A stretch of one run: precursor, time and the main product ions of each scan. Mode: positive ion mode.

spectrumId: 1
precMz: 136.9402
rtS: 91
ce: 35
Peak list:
MZ 128.0008 | i 100
MZ 81.0702 | i 94
MZ 75.0633 | i 89

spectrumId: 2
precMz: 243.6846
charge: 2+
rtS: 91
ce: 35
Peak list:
MZ 102.0919 | i 100
MZ 302.1976 | i 30
MZ 123.1175 | i 29
MZ 81.0704 | i 18
MZ 62.0605 | i 14
MZ 243.6857 | i 13
MZ 84.0812 | i 11
MZ 424.3072 | i 8
MZ 303.2002 | i 7
MZ 103.0950 | i 5
MZ 128.1072 | i 5
MZ 95.0858 | i 4

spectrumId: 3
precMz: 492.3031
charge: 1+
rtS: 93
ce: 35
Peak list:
MZ 492.3046 | i 100
MZ 112.8961 | i 8
MZ 149.9951 | i 4
MZ 150.0031 | i 4
MZ 386.2932 | i 3
MZ 182.2350 | i 3
MZ 125.0304 | i 3
MZ 149.9689 | i 3
MZ 116.8902 | i 3
MZ 349.6758 | i 3
MZ 303.3549 | i 3
MZ 150.0118 | i 3
MZ 239.8358 | i 3
MZ 149.9859 | i 3

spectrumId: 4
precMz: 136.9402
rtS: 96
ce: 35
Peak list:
MZ 81.0702 | i 100
MZ 119.0355 | i 89
MZ 53.0134 | i 77

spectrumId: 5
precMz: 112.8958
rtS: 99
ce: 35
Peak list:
MZ 112.8957 | i 100
MZ 108.1134 | i 78
MZ 56.0827 | i 72

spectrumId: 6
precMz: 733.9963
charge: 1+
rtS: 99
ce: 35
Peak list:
MZ 108.9935 | i 100
MZ 305.9776 | i 65
MZ 91.9669 | i 59
MZ 360.9783 | i 46
MZ 358.9810 | i 44
MZ 307.9747 | i 44
MZ 199.9707 | i 39
MZ 110.9907 | i 33
MZ 197.9735 | i 31
MZ 303.9808 | i 28
MZ 252.9744 | i 18
MZ 93.9640 | i 18
MZ 356.9836 | i 14
MZ 250.9773 | i 11

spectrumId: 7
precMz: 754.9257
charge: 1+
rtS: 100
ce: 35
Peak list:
MZ 129.9229 | i 100
MZ 112.8963 | i 79
MZ 379.9104 | i 69
MZ 326.9071 | i 67
MZ 381.9075 | i 65
MZ 218.9032 | i 53
MZ 220.9001 | i 44
MZ 324.9091 | i 41
MZ 328.9039 | i 40
MZ 273.9037 | i 36
MZ 131.9203 | i 34
MZ 114.8934 | i 22
MZ 222.8972 | i 16
MZ 377.9139 | i 13

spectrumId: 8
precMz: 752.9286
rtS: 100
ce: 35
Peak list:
MZ 129.9228 | i 100
MZ 112.8962 | i 82
MZ 379.9102 | i 75
MZ 326.9071 | i 69
MZ 218.9030 | i 66
MZ 220.9000 | i 49
MZ 324.9096 | i 45
MZ 377.9139 | i 39
MZ 381.9074 | i 31
MZ 131.9200 | i 29
MZ 273.9038 | i 27
MZ 271.9067 | i 25
MZ 328.9038 | i 22
MZ 114.8934 | i 22

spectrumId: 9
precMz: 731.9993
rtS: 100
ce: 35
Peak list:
MZ 108.9935 | i 100
MZ 305.9776 | i 72
MZ 358.9808 | i 61
MZ 91.9669 | i 60
MZ 303.9803 | i 47
MZ 197.9734 | i 40
MZ 356.9837 | i 37
MZ 199.9706 | i 29
MZ 360.9783 | i 25
MZ 110.9906 | i 21
MZ 307.9748 | i 19
MZ 250.9770 | i 17
MZ 252.9742 | i 15
MZ 126.0200 | i 11

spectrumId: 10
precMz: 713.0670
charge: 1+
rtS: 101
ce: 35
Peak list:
MZ 285.0481 | i 100
MZ 179.0413 | i 67
MZ 177.0442 | i 59
MZ 287.0452 | i 55
MZ 283.0510 | i 43
MZ 338.0516 | i 35
MZ 88.0641 | i 33
MZ 340.0488 | i 30
MZ 181.0383 | i 14
MZ 71.0375 | i 11
MZ 232.0445 | i 11
MZ 90.0611 | i 9
MZ 336.0545 | i 9
MZ 342.0458 | i 6

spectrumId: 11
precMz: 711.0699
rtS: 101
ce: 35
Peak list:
MZ 285.0481 | i 100
MZ 177.0441 | i 79
MZ 283.0510 | i 77
MZ 179.0413 | i 49
MZ 88.0641 | i 47
MZ 338.0515 | i 40
MZ 287.0452 | i 27
MZ 336.0544 | i 19
MZ 71.0375 | i 17
MZ 340.0483 | i 12
MZ 90.0611 | i 9
MZ 230.0478 | i 9
MZ 232.0446 | i 8
MZ 105.0905 | i 7

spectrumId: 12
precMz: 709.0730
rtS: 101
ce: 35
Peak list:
MZ 283.0510 | i 100
MZ 177.0441 | i 81
MZ 285.0480 | i 63
MZ 88.0641 | i 42
MZ 336.0543 | i 31
MZ 338.0514 | i 28
MZ 179.0413 | i 24
MZ 71.0374 | i 12
MZ 230.0478 | i 11
MZ 194.0708 | i 5
MZ 105.0906 | i 5
MZ 232.0449 | i 4
MZ 391.0550 | i 4

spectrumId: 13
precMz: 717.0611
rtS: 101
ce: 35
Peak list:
MZ 287.0452 | i 100
MZ 179.0412 | i 74
MZ 285.0482 | i 62
MZ 289.0423 | i 54
MZ 181.0384 | i 44
MZ 88.0641 | i 43
MZ 340.0487 | i 34
MZ 342.0458 | i 29
MZ 177.0441 | i 28
MZ 90.0611 | i 24
MZ 338.0519 | i 17
MZ 71.0375 | i 15
MZ 283.0518 | i 12
MZ 232.0443 | i 11

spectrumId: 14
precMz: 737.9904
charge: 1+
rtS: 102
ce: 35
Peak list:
MZ 108.9935 | i 100
MZ 307.9747 | i 84
MZ 110.9907 | i 70
MZ 360.9780 | i 68
MZ 91.9668 | i 55
MZ 199.9705 | i 47
MZ 305.9775 | i 47
MZ 362.9754 | i 47
MZ 309.9717 | i 39
MZ 93.9640 | i 34
MZ 358.9810 | i 30
MZ 201.9681 | i 29
MZ 252.9742 | i 20
MZ 197.9735 | i 20

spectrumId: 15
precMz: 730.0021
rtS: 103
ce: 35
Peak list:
MZ 108.9935 | i 100
MZ 303.9803 | i 74
MZ 91.9669 | i 63
MZ 356.9840 | i 52
MZ 197.9735 | i 50
MZ 358.9807 | i 46
MZ 305.9772 | i 40
MZ 250.9770 | i 18
MZ 199.9703 | i 16
MZ 126.0198 | i 11
MZ 110.9905 | i 10
MZ 252.9740 | i 8
MZ 109.9773 | i 7
MZ 93.9639 | i 5

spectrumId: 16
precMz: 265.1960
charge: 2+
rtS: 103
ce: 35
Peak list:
MZ 102.0919 | i 100
MZ 265.1970 | i 66
MZ 346.2236 | i 38
MZ 246.1345 | i 31
MZ 123.1174 | i 28
MZ 215.1523 | i 26
MZ 81.0703 | i 21
MZ 145.0502 | i 16
MZ 62.0605 | i 16
MZ 84.0811 | i 12
MZ 389.2657 | i 10
MZ 173.5347 | i 10
MZ 85.0651 | i 9
MZ 206.1031 | i 8

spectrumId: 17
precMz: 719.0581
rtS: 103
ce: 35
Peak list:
MZ 287.0453 | i 100
MZ 289.0423 | i 72
MZ 179.0412 | i 67
MZ 181.0383 | i 55
MZ 285.0480 | i 47
MZ 342.0459 | i 44
MZ 90.0612 | i 35
MZ 340.0484 | i 31
MZ 88.0641 | i 27
MZ 291.0394 | i 19
MZ 344.0437 | i 17
MZ 177.0442 | i 15
MZ 183.0354 | i 14
MZ 234.0420 | i 11

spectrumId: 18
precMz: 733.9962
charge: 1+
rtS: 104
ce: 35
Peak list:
MZ 108.9935 | i 100
MZ 305.9775 | i 84
MZ 91.9669 | i 63
MZ 358.9813 | i 61
MZ 360.9782 | i 51
MZ 307.9746 | i 46
MZ 199.9707 | i 44
MZ 197.9736 | i 35
MZ 303.9803 | i 31
MZ 110.9906 | i 30
MZ 93.9639 | i 24
MZ 252.9741 | i 19
MZ 356.9836 | i 14
MZ 362.9757 | i 12

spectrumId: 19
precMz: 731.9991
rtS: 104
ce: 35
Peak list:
MZ 108.9935 | i 100
MZ 305.9777 | i 72
MZ 358.9810 | i 65
MZ 91.9669 | i 63
MZ 303.9807 | i 47
MZ 197.9736 | i 45
MZ 199.9708 | i 30
MZ 356.9842 | i 27
MZ 360.9780 | i 23
MZ 110.9906 | i 22
MZ 307.9745 | i 18
MZ 250.9770 | i 17
MZ 252.9740 | i 16
MZ 93.9640 | i 9

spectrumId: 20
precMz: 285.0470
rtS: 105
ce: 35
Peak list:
MZ 173.5477 | i 100
MZ 59.0607 | i 36
MZ 61.7208 | i 34
MZ 153.2739 | i 34
MZ 123.3217 | i 33
MZ 51.8534 | i 33
MZ 173.5756 | i 33
MZ 234.5663 | i 32
MZ 56.1003 | i 31
MZ 56.0320 | i 30
MZ 262.6573 | i 30
MZ 136.3497 | i 30
MZ 216.3308 | i 28
MZ 50.4939 | i 27

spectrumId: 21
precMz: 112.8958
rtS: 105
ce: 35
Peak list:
MZ 54.9347 | i 100
MZ 94.1023 | i 97
MZ 53.0693 | i 93

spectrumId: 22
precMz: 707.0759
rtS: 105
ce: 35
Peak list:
MZ 283.0511 | i 100
MZ 177.0442 | i 64
MZ 336.0546 | i 34
MZ 88.0641 | i 26
MZ 230.0473 | i 10
MZ 71.0375 | i 10

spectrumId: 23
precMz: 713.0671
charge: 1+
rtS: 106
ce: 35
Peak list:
MZ 285.0483 | i 100
MZ 179.0413 | i 63
MZ 177.0443 | i 59
MZ 287.0453 | i 55
MZ 283.0512 | i 38
MZ 88.0641 | i 36
MZ 338.0517 | i 33
MZ 340.0488 | i 29
MZ 71.0375 | i 16
MZ 181.0384 | i 15
MZ 90.0611 | i 13
MZ 232.0448 | i 11
MZ 336.0547 | i 11
MZ 289.0422 | i 8

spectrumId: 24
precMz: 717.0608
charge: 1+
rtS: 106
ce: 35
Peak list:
MZ 287.0453 | i 100
MZ 179.0413 | i 75
MZ 285.0482 | i 65
MZ 289.0424 | i 49
MZ 181.0383 | i 44
MZ 88.0641 | i 37
MZ 340.0488 | i 34
MZ 177.0442 | i 31
MZ 342.0458 | i 29
MZ 90.0612 | i 25
MZ 338.0519 | i 15
MZ 71.0375 | i 13
MZ 283.0512 | i 12
MZ 234.0419 | i 10

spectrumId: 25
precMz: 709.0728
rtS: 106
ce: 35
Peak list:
MZ 283.0511 | i 100
MZ 177.0442 | i 82
MZ 285.0482 | i 64
MZ 88.0641 | i 40
MZ 336.0545 | i 33
MZ 338.0518 | i 27
MZ 179.0413 | i 25
MZ 71.0375 | i 15
MZ 230.0475 | i 12
MZ 232.0448 | i 5
MZ 194.0709 | i 5
MZ 105.0908 | i 4

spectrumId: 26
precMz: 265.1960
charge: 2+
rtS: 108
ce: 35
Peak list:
MZ 102.0919 | i 100
MZ 265.1971 | i 59
MZ 346.2236 | i 34
MZ 123.1174 | i 25
MZ 246.1346 | i 22
MZ 81.0703 | i 19
MZ 62.0604 | i 17
MZ 145.0502 | i 15
MZ 215.1526 | i 15
MZ 84.0813 | i 11
MZ 468.3345 | i 8
MZ 347.2275 | i 6
MZ 195.1368 | i 6
MZ 128.1075 | i 5

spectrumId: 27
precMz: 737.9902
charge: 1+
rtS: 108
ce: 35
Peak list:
MZ 108.9935 | i 100
MZ 307.9747 | i 91
MZ 110.9907 | i 81
MZ 91.9669 | i 80
MZ 360.9782 | i 69
MZ 199.9707 | i 68
MZ 305.9775 | i 62
MZ 362.9753 | i 60
MZ 309.9721 | i 54
MZ 93.9640 | i 49
MZ 201.9677 | i 40
MZ 358.9810 | i 34
MZ 254.9713 | i 25
MZ 252.9737 | i 20

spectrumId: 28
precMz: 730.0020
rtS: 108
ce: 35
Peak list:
MZ 108.9935 | i 100
MZ 303.9806 | i 78
MZ 91.9669 | i 69
MZ 356.9840 | i 62
MZ 197.9735 | i 52
MZ 358.9810 | i 51
MZ 305.9775 | i 49
MZ 199.9707 | i 21
MZ 250.9772 | i 18
MZ 252.9739 | i 11
MZ 126.0198 | i 11
MZ 55.9900 | i 7
MZ 109.9775 | i 5
MZ 110.9906 | i 4

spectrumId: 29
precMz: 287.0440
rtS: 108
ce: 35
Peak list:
MZ 102.0917 | i 100
MZ 146.1182 | i 73
MZ 114.0919 | i 61
MZ 81.0703 | i 38
MZ 84.0811 | i 38
MZ 148.9504 | i 38
MZ 181.9205 | i 36
MZ 90.8681 | i 36
MZ 89.0658 | i 35
MZ 78.9352 | i 35
MZ 105.0188 | i 30

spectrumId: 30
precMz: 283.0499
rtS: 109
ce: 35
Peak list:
MZ 134.0971 | i 100
MZ 137.9607 | i 99
MZ 66.0219 | i 81

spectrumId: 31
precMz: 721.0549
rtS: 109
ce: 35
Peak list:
MZ 289.0423 | i 100
MZ 181.0384 | i 79
MZ 287.0451 | i 75
MZ 179.0414 | i 65
MZ 88.0642 | i 36
MZ 342.0456 | i 35
MZ 291.0392 | i 35
MZ 90.0611 | i 34
MZ 344.0425 | i 24
MZ 340.0491 | i 20
MZ 183.0354 | i 20
MZ 285.0482 | i 19
MZ 73.0345 | i 13
MZ 177.0440 | i 13

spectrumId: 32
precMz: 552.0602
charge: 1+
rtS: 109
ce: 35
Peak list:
MZ 285.0486 | i 100
MZ 88.0641 | i 65
MZ 177.0442 | i 64
MZ 179.0415 | i 59
MZ 283.0511 | i 51
MZ 338.0519 | i 34
MZ 287.0455 | i 34
MZ 71.0374 | i 22
MZ 336.0552 | i 21
MZ 340.0487 | i 20
MZ 90.0611 | i 16
MZ 316.2982 | i 11
MZ 181.0381 | i 10
MZ 489.2421 | i 10

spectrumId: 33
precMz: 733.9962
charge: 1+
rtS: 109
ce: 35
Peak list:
MZ 108.9935 | i 100
MZ 305.9778 | i 76
MZ 91.9669 | i 64
MZ 358.9811 | i 53
MZ 307.9748 | i 48
MZ 360.9784 | i 47
MZ 199.9708 | i 43
MZ 197.9739 | i 34
MZ 110.9907 | i 30
MZ 303.9807 | i 28
MZ 93.9640 | i 20
MZ 252.9741 | i 19
MZ 356.9839 | i 16
MZ 250.9769 | i 12

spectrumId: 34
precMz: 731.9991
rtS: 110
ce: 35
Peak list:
MZ 108.9935 | i 100
MZ 305.9775 | i 71
MZ 358.9811 | i 58
MZ 91.9669 | i 57
MZ 303.9805 | i 46
MZ 197.9736 | i 45
MZ 356.9839 | i 30
MZ 199.9706 | i 29
MZ 360.9780 | i 21
MZ 110.9906 | i 19
MZ 307.9747 | i 18
MZ 252.9740 | i 14
MZ 250.9771 | i 14
MZ 93.9640 | i 12

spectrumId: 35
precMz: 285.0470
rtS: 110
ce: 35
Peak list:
MZ 173.5326 | i 100
MZ 142.7822 | i 51
MZ 57.8317 | i 49
MZ 71.6671 | i 49
MZ 94.5095 | i 48
MZ 73.3850 | i 47
MZ 52.9984 | i 47
MZ 111.1926 | i 47
MZ 61.2520 | i 46
MZ 58.2959 | i 45
MZ 55.7128 | i 43

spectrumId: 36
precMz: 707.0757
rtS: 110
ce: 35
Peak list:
MZ 283.0511 | i 100
MZ 177.0442 | i 66
MZ 336.0545 | i 35
MZ 88.0641 | i 27
MZ 230.0476 | i 11
MZ 71.0375 | i 7

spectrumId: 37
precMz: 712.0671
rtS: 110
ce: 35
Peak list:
MZ 285.0482 | i 100
MZ 177.0442 | i 70
MZ 179.0413 | i 62
MZ 283.0511 | i 62
MZ 338.0516 | i 47
MZ 88.0641 | i 46
MZ 287.0452 | i 32
MZ 340.0483 | i 22
MZ 336.0545 | i 20
MZ 71.0375 | i 16
MZ 339.0495 | i 15
MZ 286.0446 | i 13
MZ 90.0612 | i 13
MZ 232.0449 | i 10

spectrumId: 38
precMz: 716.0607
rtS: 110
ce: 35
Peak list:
MZ 287.0452 | i 100
MZ 285.0482 | i 94
MZ 179.0413 | i 90
MZ 340.0488 | i 54
MZ 88.0641 | i 49
MZ 177.0441 | i 44
MZ 289.0427 | i 36
MZ 181.0386 | i 30
MZ 286.0445 | i 28
MZ 338.0513 | i 26
MZ 283.0507 | i 25
MZ 288.0412 | i 24
MZ 342.0455 | i 22
MZ 290.0042 | i 20

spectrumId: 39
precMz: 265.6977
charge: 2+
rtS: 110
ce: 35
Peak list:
MZ 102.0919 | i 100
MZ 346.2240 | i 33
MZ 123.1174 | i 24
MZ 246.1345 | i 22
MZ 265.6987 | i 20
MZ 62.0605 | i 19
MZ 81.0704 | i 18
MZ 215.1525 | i 17
MZ 145.0501 | i 15
MZ 84.0813 | i 11
MZ 347.2267 | i 7
MZ 206.1033 | i 6
MZ 128.1075 | i 6
MZ 468.3339 | i 6

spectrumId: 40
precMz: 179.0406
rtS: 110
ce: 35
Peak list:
MZ 55.0146 | i 100
MZ 57.7157 | i 98
MZ 92.0124 | i 94
MZ 73.4948 | i 92
MZ 66.1510 | i 91
MZ 85.6265 | i 85
MZ 87.2954 | i 83
MZ 68.8779 | i 82
MZ 57.4187 | i 81
MZ 158.3944 | i 81

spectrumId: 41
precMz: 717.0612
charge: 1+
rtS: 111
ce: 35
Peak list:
MZ 287.0453 | i 100
MZ 179.0413 | i 74
MZ 285.0482 | i 65
MZ 289.0423 | i 49
MZ 181.0383 | i 41
MZ 340.0487 | i 36
MZ 88.0641 | i 36
MZ 177.0442 | i 30
MZ 342.0457 | i 28
MZ 90.0612 | i 26
MZ 71.0375 | i 15
MZ 338.0517 | i 14
MZ 283.0512 | i 10
MZ 234.0419 | i 9

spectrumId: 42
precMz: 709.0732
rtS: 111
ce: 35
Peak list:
MZ 283.0512 | i 100
MZ 177.0443 | i 82
MZ 285.0483 | i 61
MZ 336.0547 | i 34
MZ 88.0641 | i 32
MZ 338.0517 | i 27
MZ 179.0413 | i 24
MZ 71.0375 | i 15
MZ 230.0476 | i 11
MZ 232.0446 | i 5

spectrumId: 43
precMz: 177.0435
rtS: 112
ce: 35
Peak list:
MZ 173.5491 | i 100
MZ 50.9928 | i 70
MZ 60.1073 | i 68
MZ 74.1815 | i 64
MZ 170.5395 | i 61
MZ 84.3306 | i 60
MZ 171.7871 | i 59
MZ 59.5999 | i 58
MZ 129.5049 | i 57
MZ 50.6220 | i 56
MZ 172.4611 | i 54

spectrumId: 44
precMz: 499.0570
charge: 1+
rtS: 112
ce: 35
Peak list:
MZ 88.0641 | i 100
MZ 179.0413 | i 75
MZ 177.0441 | i 61
MZ 90.0610 | i 41
MZ 71.0373 | i 31
MZ 181.0389 | i 13
MZ 458.9702 | i 12
MZ 426.7740 | i 11
MZ 73.0343 | i 10
MZ 285.0469 | i 10
MZ 105.0906 | i 10
MZ 90.0639 | i 10
MZ 78.0489 | i 10
MZ 272.8852 | i 9

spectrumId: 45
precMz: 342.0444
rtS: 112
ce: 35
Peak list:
MZ 186.6328 | i 100
MZ 335.6192 | i 97
MZ 130.5476 | i 94
MZ 112.2425 | i 90
MZ 100.6110 | i 87
MZ 90.7533 | i 86
MZ 71.7320 | i 85
MZ 76.3394 | i 81
MZ 240.1793 | i 80
MZ 62.6654 | i 79
MZ 70.0654 | i 76
MZ 102.9423 | i 76
MZ 109.3431 | i 76
MZ 153.2120 | i 76

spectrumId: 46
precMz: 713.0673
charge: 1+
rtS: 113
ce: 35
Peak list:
MZ 179.0414 | i 100
MZ 177.0444 | i 91
MZ 338.0516 | i 28
MZ 285.0482 | i 27
MZ 340.0487 | i 25
MZ 181.0384 | i 23
MZ 287.0453 | i 14
MZ 283.0512 | i 11
MZ 336.0547 | i 9
MZ 342.0459 | i 5

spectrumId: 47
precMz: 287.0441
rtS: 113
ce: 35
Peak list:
MZ 102.0916 | i 100
MZ 114.0919 | i 68
MZ 84.0812 | i 64
MZ 145.0500 | i 55
MZ 146.1179 | i 52
MZ 218.0846 | i 44
MZ 133.0057 | i 44
MZ 105.0045 | i 42
MZ 138.8553 | i 41
MZ 55.0623 | i 41

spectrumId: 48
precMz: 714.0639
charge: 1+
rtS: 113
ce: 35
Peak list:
MZ 285.0482 | i 100
MZ 287.0452 | i 81
MZ 179.0412 | i 75
MZ 177.0442 | i 53
MZ 88.0641 | i 47
MZ 338.0518 | i 44
MZ 340.0488 | i 42
MZ 283.0511 | i 37
MZ 181.0382 | i 20
MZ 286.0443 | i 19
MZ 71.0375 | i 19
MZ 90.0611 | i 17
MZ 289.0425 | i 14
MZ 342.0455 | i 13

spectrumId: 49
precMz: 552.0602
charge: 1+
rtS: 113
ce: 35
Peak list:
MZ 177.0443 | i 100
MZ 285.0480 | i 88
MZ 179.0415 | i 70
MZ 88.0641 | i 58
MZ 283.0511 | i 53
MZ 338.0509 | i 51
MZ 287.0455 | i 46
MZ 336.0548 | i 32
MZ 71.0373 | i 30
MZ 340.0482 | i 24
MZ 90.0610 | i 23
MZ 391.0554 | i 15
MZ 181.0383 | i 15
MZ 393.0515 | i 11

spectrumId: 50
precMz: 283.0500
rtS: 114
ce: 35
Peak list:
MZ 72.9852 | i 100
MZ 134.0974 | i 100
MZ 231.7771 | i 88
MZ 87.0878 | i 87
MZ 195.2084 | i 82
MZ 174.8563 | i 80

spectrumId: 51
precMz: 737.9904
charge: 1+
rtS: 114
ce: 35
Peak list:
MZ 307.9746 | i 100
MZ 108.9935 | i 100
MZ 91.9669 | i 76
MZ 362.9752 | i 70
MZ 360.9783 | i 70
MZ 110.9906 | i 67
MZ 199.9707 | i 56
MZ 305.9777 | i 56
MZ 309.9720 | i 50
MZ 93.9640 | i 50
MZ 201.9679 | i 37
MZ 358.9810 | i 28
MZ 197.9735 | i 25
MZ 254.9709 | i 22

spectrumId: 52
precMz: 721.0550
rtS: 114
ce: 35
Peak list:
MZ 289.0422 | i 100
MZ 287.0450 | i 85
MZ 181.0384 | i 74
MZ 179.0413 | i 60
MZ 342.0456 | i 38
MZ 90.0611 | i 35
MZ 88.0641 | i 35
MZ 291.0397 | i 32
MZ 344.0424 | i 26
MZ 285.0479 | i 23
MZ 183.0354 | i 23
MZ 177.0443 | i 18
MZ 340.0490 | i 16
MZ 71.0373 | i 11

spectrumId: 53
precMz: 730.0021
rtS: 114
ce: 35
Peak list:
MZ 108.9935 | i 100
MZ 303.9805 | i 60
MZ 91.9669 | i 57
MZ 356.9841 | i 48
MZ 305.9776 | i 45
MZ 358.9808 | i 43
MZ 197.9736 | i 41
MZ 250.9770 | i 24
MZ 199.9710 | i 14
MZ 110.9905 | i 10
MZ 126.0200 | i 10
MZ 252.9742 | i 9
MZ 93.9640 | i 6
MZ 109.9775 | i 5

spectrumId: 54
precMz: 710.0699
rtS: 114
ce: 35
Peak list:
MZ 283.0511 | i 100
MZ 177.0442 | i 91
MZ 285.0482 | i 89
MZ 88.0641 | i 49
MZ 179.0413 | i 40
MZ 338.0511 | i 38
MZ 336.0547 | i 34
MZ 71.0375 | i 18
MZ 284.0474 | i 15
MZ 287.0452 | i 14
MZ 337.0524 | i 14
MZ 391.0547 | i 11
MZ 230.0477 | i 11
MZ 90.0611 | i 9

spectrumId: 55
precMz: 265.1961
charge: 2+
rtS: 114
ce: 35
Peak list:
MZ 102.0919 | i 100
MZ 265.1972 | i 52
MZ 346.2239 | i 38
MZ 123.1175 | i 26
MZ 145.0502 | i 19
MZ 81.0704 | i 18
MZ 62.0605 | i 15
MZ 246.1345 | i 12
MZ 84.0813 | i 11
MZ 347.2285 | i 9
MZ 215.1528 | i 9
MZ 164.6103 | i 8
MZ 468.3347 | i 8
MZ 103.0951 | i 4

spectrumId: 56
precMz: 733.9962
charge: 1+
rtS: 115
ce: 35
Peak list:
MZ 108.9935 | i 100
MZ 305.9777 | i 75
MZ 91.9669 | i 63
MZ 358.9812 | i 52
MZ 360.9784 | i 47
MZ 307.9749 | i 46
MZ 199.9708 | i 41
MZ 197.9737 | i 36
MZ 303.9806 | i 31
MZ 110.9906 | i 30
MZ 93.9639 | i 19
MZ 252.9742 | i 16
MZ 356.9844 | i 14
MZ 201.9678 | i 10

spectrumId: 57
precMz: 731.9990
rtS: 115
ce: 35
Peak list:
MZ 108.9935 | i 100
MZ 305.9776 | i 69
MZ 91.9669 | i 67
MZ 358.9811 | i 58
MZ 303.9807 | i 46
MZ 197.9736 | i 39
MZ 199.9708 | i 33
MZ 356.9843 | i 31
MZ 360.9780 | i 22
MZ 307.9748 | i 20
MZ 110.9907 | i 20
MZ 252.9739 | i 13
MZ 250.9769 | i 13
MZ 93.9640 | i 12

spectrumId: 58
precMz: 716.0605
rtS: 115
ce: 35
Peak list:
MZ 287.0453 | i 100
MZ 285.0482 | i 86
MZ 179.0414 | i 83
MZ 340.0485 | i 53
MZ 177.0442 | i 50
MZ 88.0641 | i 49
MZ 289.0422 | i 35
MZ 181.0383 | i 34
MZ 338.0520 | i 28
MZ 342.0461 | i 26
MZ 286.0441 | i 21
MZ 90.0611 | i 21
MZ 283.0519 | i 21
MZ 71.0375 | i 17

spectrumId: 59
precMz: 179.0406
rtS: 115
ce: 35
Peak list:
MZ 91.4801 | i 100
MZ 137.9420 | i 99
MZ 129.5470 | i 96
MZ 54.4188 | i 90
MZ 85.1495 | i 88
MZ 65.4876 | i 88
MZ 85.3663 | i 87

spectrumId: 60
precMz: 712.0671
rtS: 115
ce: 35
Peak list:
MZ 285.0483 | i 100
MZ 177.0442 | i 75
MZ 179.0413 | i 60
MZ 283.0511 | i 60
MZ 338.0517 | i 52
MZ 88.0641 | i 40
MZ 287.0453 | i 37
MZ 340.0490 | i 27
MZ 336.0547 | i 21
MZ 71.0375 | i 19
MZ 339.0495 | i 18
MZ 286.0442 | i 15
MZ 90.0611 | i 11
MZ 284.0477 | i 10

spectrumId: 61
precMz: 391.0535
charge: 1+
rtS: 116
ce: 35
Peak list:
MZ 149.0239 | i 100
MZ 88.0639 | i 71
MZ 149.9915 | i 65
MZ 381.4624 | i 48
MZ 149.9670 | i 46
MZ 77.9004 | i 43
MZ 50.9710 | i 42
MZ 82.0676 | i 41
MZ 149.9753 | i 40
MZ 168.1365 | i 39
MZ 59.0774 | i 38
MZ 107.0094 | i 37

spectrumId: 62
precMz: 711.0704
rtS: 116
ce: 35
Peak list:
MZ 177.0444 | i 100
MZ 179.0414 | i 67
MZ 338.0517 | i 29
MZ 285.0482 | i 22
MZ 283.0512 | i 15
MZ 336.0546 | i 15
MZ 340.0488 | i 10
MZ 181.0384 | i 7
MZ 287.0454 | i 6

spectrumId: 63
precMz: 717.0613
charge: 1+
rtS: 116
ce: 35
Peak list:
MZ 287.0453 | i 100
MZ 179.0413 | i 74
MZ 285.0483 | i 62
MZ 289.0423 | i 49
MZ 181.0384 | i 42
MZ 340.0488 | i 34
MZ 88.0641 | i 32
MZ 177.0443 | i 31
MZ 342.0458 | i 29
MZ 90.0612 | i 22
MZ 71.0375 | i 13
MZ 338.0517 | i 13
MZ 283.0511 | i 10
MZ 234.0417 | i 10

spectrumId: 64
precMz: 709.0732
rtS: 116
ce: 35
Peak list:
MZ 283.0512 | i 100
MZ 177.0443 | i 84
MZ 285.0482 | i 60
MZ 88.0641 | i 36
MZ 336.0547 | i 32
MZ 338.0517 | i 28
MZ 179.0413 | i 26
MZ 71.0375 | i 15
MZ 230.0477 | i 12
MZ 232.0448 | i 5
MZ 194.0710 | i 5
MZ 391.0553 | i 5

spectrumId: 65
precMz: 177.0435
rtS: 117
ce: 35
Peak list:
MZ 71.0649 | i 100
MZ 70.1159 | i 93
MZ 54.5204 | i 86
MZ 155.3556 | i 83
MZ 54.2754 | i 78
MZ 154.2792 | i 70

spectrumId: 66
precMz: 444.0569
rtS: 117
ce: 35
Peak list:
MZ 88.0641 | i 100
MZ 177.0441 | i 31
MZ 179.0415 | i 29
MZ 71.0374 | i 24
MZ 161.1767 | i 12
MZ 163.8067 | i 12
MZ 172.1759 | i 12
MZ 113.9313 | i 12
MZ 377.0218 | i 11
MZ 65.9542 | i 11
MZ 64.9451 | i 10

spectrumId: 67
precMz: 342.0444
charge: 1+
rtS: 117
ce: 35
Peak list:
MZ 70.0656 | i 100
MZ 90.0610 | i 91
MZ 300.8139 | i 91
MZ 98.9187 | i 91
MZ 50.0740 | i 89
MZ 291.1320 | i 83
MZ 169.1567 | i 81
MZ 88.9220 | i 76
MZ 61.9783 | i 75
MZ 196.9965 | i 74
MZ 64.9544 | i 69

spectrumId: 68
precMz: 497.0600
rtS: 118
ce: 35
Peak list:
MZ 88.0642 | i 100
MZ 177.0443 | i 91
MZ 179.0410 | i 48
MZ 71.0374 | i 35
MZ 90.0611 | i 18
MZ 283.0515 | i 12
MZ 124.0408 | i 11
MZ 105.0904 | i 9
MZ 119.8443 | i 9
MZ 254.0930 | i 8
MZ 124.9046 | i 8
MZ 53.0370 | i 8
MZ 84.0460 | i 8
MZ 162.9241 | i 8

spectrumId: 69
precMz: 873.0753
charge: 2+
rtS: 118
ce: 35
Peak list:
MZ 338.0517 | i 100
MZ 472.5575 | i 68
MZ 340.0487 | i 67
MZ 446.0557 | i 54
MZ 471.5586 | i 53
MZ 339.0501 | i 49
MZ 285.0483 | i 47
MZ 177.0441 | i 46
MZ 365.5519 | i 44
MZ 473.5565 | i 43
MZ 499.0604 | i 41
MZ 391.0551 | i 38
MZ 179.0414 | i 37
MZ 312.5481 | i 35

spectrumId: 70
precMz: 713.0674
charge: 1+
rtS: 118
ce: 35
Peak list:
MZ 179.0415 | i 100
MZ 177.0444 | i 89
MZ 338.0517 | i 30
MZ 340.0488 | i 25
MZ 285.0482 | i 25
MZ 181.0384 | i 23
MZ 287.0453 | i 14
MZ 283.0513 | i 10
MZ 336.0547 | i 9
MZ 342.0458 | i 5

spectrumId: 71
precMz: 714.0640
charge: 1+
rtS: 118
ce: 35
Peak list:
MZ 285.0482 | i 100
MZ 179.0413 | i 80
MZ 287.0453 | i 73
MZ 177.0442 | i 64
MZ 88.0641 | i 47
MZ 338.0517 | i 43
MZ 340.0488 | i 43
MZ 283.0511 | i 43
MZ 339.0497 | i 26
MZ 181.0384 | i 23
MZ 286.0442 | i 19
MZ 90.0612 | i 18
MZ 71.0375 | i 18
MZ 289.0426 | i 16

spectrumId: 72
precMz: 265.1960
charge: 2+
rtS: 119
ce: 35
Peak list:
MZ 102.0919 | i 100
MZ 265.1974 | i 48
MZ 346.2241 | i 43
MZ 123.1173 | i 22
MZ 62.0603 | i 17
MZ 145.0499 | i 15
MZ 164.6101 | i 12
MZ 81.0702 | i 12
MZ 84.0811 | i 9
MZ 347.2264 | i 6
MZ 468.3347 | i 6
MZ 163.8467 | i 5
MZ 185.8602 | i 5
MZ 128.1074 | i 5

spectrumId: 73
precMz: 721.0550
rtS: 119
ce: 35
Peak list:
MZ 289.0422 | i 100
MZ 287.0452 | i 88
MZ 181.0383 | i 68
MZ 179.0412 | i 59
MZ 342.0458 | i 48
MZ 88.0641 | i 36
MZ 291.0392 | i 34
MZ 90.0612 | i 34
MZ 344.0431 | i 31
MZ 285.0485 | i 23
MZ 183.0352 | i 20
MZ 177.0442 | i 15
MZ 340.0483 | i 15
MZ 73.0343 | i 11

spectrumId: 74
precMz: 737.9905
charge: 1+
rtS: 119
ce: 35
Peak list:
MZ 108.9935 | i 100
MZ 307.9747 | i 82
MZ 110.9906 | i 70
MZ 360.9784 | i 69
MZ 91.9669 | i 66
MZ 199.9707 | i 58
MZ 362.9754 | i 57
MZ 309.9718 | i 46
MZ 305.9775 | i 45
MZ 93.9640 | i 35
MZ 201.9678 | i 34
MZ 254.9708 | i 20
MZ 358.9814 | i 18
MZ 364.9726 | i 16

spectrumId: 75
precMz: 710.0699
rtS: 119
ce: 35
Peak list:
MZ 177.0442 | i 100
MZ 285.0482 | i 96
MZ 283.0511 | i 95
MZ 88.0641 | i 54
MZ 179.0413 | i 51
MZ 338.0515 | i 48
MZ 336.0545 | i 39
MZ 71.0375 | i 19
MZ 337.0526 | i 15
MZ 230.0479 | i 14
MZ 287.0458 | i 12
MZ 284.0469 | i 12
MZ 232.0446 | i 10
MZ 339.0501 | i 9

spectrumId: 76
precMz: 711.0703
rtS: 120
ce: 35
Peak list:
MZ 177.0444 | i 100
MZ 179.0414 | i 65
MZ 338.0516 | i 29
MZ 285.0482 | i 21
MZ 336.0546 | i 16
MZ 283.0512 | i 14
MZ 340.0486 | i 10
MZ 181.0383 | i 7
MZ 287.0452 | i 5

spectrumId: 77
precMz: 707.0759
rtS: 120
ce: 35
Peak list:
MZ 283.0511 | i 100
MZ 177.0442 | i 64
MZ 336.0545 | i 33
MZ 88.0641 | i 25
MZ 230.0475 | i 11
MZ 71.0375 | i 9
MZ 389.0579 | i 5
MZ 194.0708 | i 4

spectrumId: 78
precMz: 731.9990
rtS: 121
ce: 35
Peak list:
MZ 108.9935 | i 100
MZ 305.9776 | i 70
MZ 91.9669 | i 66
MZ 358.9810 | i 59
MZ 303.9804 | i 48
MZ 197.9735 | i 43
MZ 199.9708 | i 30
MZ 356.9838 | i 27
MZ 307.9747 | i 19
MZ 360.9781 | i 19
MZ 110.9906 | i 19
MZ 252.9741 | i 16
MZ 250.9771 | i 14
MZ 93.9640 | i 13

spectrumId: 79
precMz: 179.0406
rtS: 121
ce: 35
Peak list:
MZ 173.5352 | i 100
MZ 109.5897 | i 29
MZ 71.7304 | i 24
MZ 177.2962 | i 23
MZ 68.9031 | i 22
MZ 50.8888 | i 22
MZ 159.1932 | i 22
MZ 164.6963 | i 22
MZ 136.6500 | i 21
MZ 166.6119 | i 21

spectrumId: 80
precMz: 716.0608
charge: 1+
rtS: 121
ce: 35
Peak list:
MZ 287.0452 | i 100
MZ 285.0482 | i 84
MZ 179.0413 | i 81
MZ 88.0641 | i 50
MZ 340.0488 | i 47
MZ 177.0443 | i 41
MZ 289.0423 | i 32
MZ 181.0384 | i 31
MZ 338.0516 | i 26
MZ 90.0612 | i 24
MZ 342.0457 | i 23
MZ 283.0514 | i 20
MZ 286.0442 | i 19
MZ 288.0407 | i 18

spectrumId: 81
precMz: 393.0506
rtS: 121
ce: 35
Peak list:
MZ 376.2610 | i 100
MZ 302.1873 | i 7
MZ 57.0702 | i 6

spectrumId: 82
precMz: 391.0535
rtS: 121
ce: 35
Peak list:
MZ 88.0639 | i 100
MZ 149.0239 | i 73
MZ 71.0373 | i 62
MZ 361.0988 | i 44
MZ 382.7919 | i 43
MZ 50.0261 | i 38
MZ 340.3625 | i 38
MZ 231.0895 | i 37
MZ 69.9085 | i 35
MZ 75.9016 | i 33
MZ 73.0565 | i 32

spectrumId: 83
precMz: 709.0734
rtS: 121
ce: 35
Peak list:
MZ 177.0444 | i 100
MZ 179.0413 | i 30
MZ 283.0511 | i 21
MZ 336.0546 | i 21
MZ 338.0516 | i 18
MZ 285.0482 | i 12

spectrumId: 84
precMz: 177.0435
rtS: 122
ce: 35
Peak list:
MZ 71.7202 | i 100
MZ 122.6269 | i 96
MZ 82.6505 | i 94
MZ 139.6150 | i 94
MZ 158.9427 | i 91
MZ 81.5612 | i 89
MZ 129.0347 | i 88
MZ 102.4070 | i 85
MZ 115.7219 | i 83
MZ 52.1597 | i 82

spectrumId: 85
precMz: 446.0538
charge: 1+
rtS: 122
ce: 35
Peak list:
MZ 88.0641 | i 100
MZ 179.0416 | i 43
MZ 71.0373 | i 35
MZ 90.0610 | i 32
MZ 177.0440 | i 31
MZ 99.0444 | i 18
MZ 287.0461 | i 16
MZ 105.0906 | i 14
MZ 181.0383 | i 13
MZ 285.0482 | i 12
MZ 246.7593 | i 9
MZ 387.0805 | i 9
MZ 100.0621 | i 9
MZ 96.0415 | i 8

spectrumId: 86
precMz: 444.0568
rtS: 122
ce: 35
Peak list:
MZ 88.0641 | i 100
MZ 177.0442 | i 43
MZ 71.0374 | i 32
MZ 179.0410 | i 28
MZ 124.0406 | i 15
MZ 90.0609 | i 14
MZ 105.0904 | i 13
MZ 226.7570 | i 12
MZ 351.6679 | i 11
MZ 439.9547 | i 10
MZ 132.0672 | i 10
MZ 408.0372 | i 9

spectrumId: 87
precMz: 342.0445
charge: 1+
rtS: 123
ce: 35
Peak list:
MZ 168.8345 | i 100
MZ 246.1531 | i 99
MZ 130.8861 | i 93
MZ 194.2436 | i 91
MZ 63.9181 | i 91
MZ 56.0086 | i 86
MZ 180.2211 | i 84
MZ 106.9317 | i 83
MZ 80.0611 | i 81

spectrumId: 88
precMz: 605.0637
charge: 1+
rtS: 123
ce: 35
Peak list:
MZ 285.0481 | i 100
MZ 177.0443 | i 71
MZ 283.0515 | i 59
MZ 88.0640 | i 50
MZ 179.0413 | i 47
MZ 338.0511 | i 39
MZ 287.0452 | i 34
MZ 340.0491 | i 23
MZ 181.0385 | i 14
MZ 336.0544 | i 14
MZ 71.0374 | i 14
MZ 90.0611 | i 13
MZ 444.0587 | i 10
MZ 230.0481 | i 9

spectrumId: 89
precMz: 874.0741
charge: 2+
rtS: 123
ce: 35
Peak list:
MZ 338.0515 | i 100
MZ 340.0486 | i 76
MZ 285.0483 | i 59
MZ 179.0413 | i 54
MZ 472.5570 | i 52
MZ 339.0502 | i 48
MZ 473.5563 | i 48
MZ 287.0453 | i 48
MZ 177.0441 | i 42
MZ 446.0546 | i 41
MZ 393.0521 | i 39
MZ 365.5520 | i 37
MZ 336.0547 | i 30
MZ 311.5503 | i 30

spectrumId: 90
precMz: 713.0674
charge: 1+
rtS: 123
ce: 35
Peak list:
MZ 179.0415 | i 100
MZ 177.0444 | i 87
MZ 338.0516 | i 28
MZ 340.0486 | i 24
MZ 181.0383 | i 23
MZ 285.0482 | i 22
MZ 287.0452 | i 13
MZ 283.0511 | i 9
MZ 336.0545 | i 9
MZ 342.0458 | i 5

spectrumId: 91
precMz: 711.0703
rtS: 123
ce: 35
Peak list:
MZ 285.0483 | i 100
MZ 177.0443 | i 78
MZ 283.0512 | i 71
MZ 179.0413 | i 54
MZ 338.0516 | i 40
MZ 88.0641 | i 35
MZ 287.0452 | i 25
MZ 336.0546 | i 20
MZ 71.0375 | i 18
MZ 340.0487 | i 14
MZ 232.0446 | i 10
MZ 230.0476 | i 10
MZ 90.0611 | i 6
MZ 181.0383 | i 6

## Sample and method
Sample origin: Vibrio cholerae
Instrument: Thermo Fusion Orbitrap
Strain: N16961 background
Material: bacterial cells
Method: hilic pos
Run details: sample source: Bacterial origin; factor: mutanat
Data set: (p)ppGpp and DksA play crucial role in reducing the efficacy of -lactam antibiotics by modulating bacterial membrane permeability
